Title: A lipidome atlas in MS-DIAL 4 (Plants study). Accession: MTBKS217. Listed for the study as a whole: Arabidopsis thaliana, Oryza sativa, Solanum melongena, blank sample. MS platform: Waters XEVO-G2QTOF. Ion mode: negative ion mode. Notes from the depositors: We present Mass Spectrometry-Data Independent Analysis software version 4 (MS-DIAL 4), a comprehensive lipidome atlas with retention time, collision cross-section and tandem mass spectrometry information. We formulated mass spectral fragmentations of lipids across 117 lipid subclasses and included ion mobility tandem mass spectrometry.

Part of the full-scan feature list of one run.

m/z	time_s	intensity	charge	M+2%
127.0537	488	3.3e2	-	-
819.5291	488	3.3e2	-	-
669.4502	489	6.6e2	-	-
159.9744	489	6.0e2	-	-
699.4975	489	3.6e2	-	-
134.0358	489	3.2e2	-	-
159.8922	489	3.2e2	-	-
148.0524	489	3.0e2	-	-
146.9647	489	2.7e2	-	-
255.8225	489	3.7e2	-	-
219.8428	489	3.3e2	-	-
197.8056	489	5.2e2	-	-
670.4566	490	3.2e2	-	-
231.9359	490	2.6e2	-	-
320.7154	490	3.5e2	-	-
691.4416	490	2.6e2	-	-
939.5313	490	2.4e2	-	-
672.4703	490	7.7e2	1	-
127.0500	491	3.0e2	-	-
951.5053	491	4.7e2	-	-
136.0510	491	3.8e2	-	-
137.0347	492	2.6e2	-	-
107.0260	492	4.4e2	-	-
197.8085	492	3.6e2	-	-
245.9448	492	3.5e2	-	-
693.4476	492	6.1e2	-	-
151.0489	492	2.6e2	-	-
200.8597	492	2.5e2	-	-
938.5384	493	6.0e2	-	-
150.0665	493	3.9e2	-	-
485.2845	493	2.9e2	-	-
123.0524	493	3.0e2	-	-
142.8794	493	4.5e2	-	-
670.4495	493	3.2e2	-	-
112.9978	493	3.0e2	-	-
951.5211	494	5.5e2	-	-
187.9395	494	3.7e2	-	-
195.8133	494	3.4e2	-	-
698.4921	494	2.6e2	-	-
985.8015	494	5.9e2	1	42
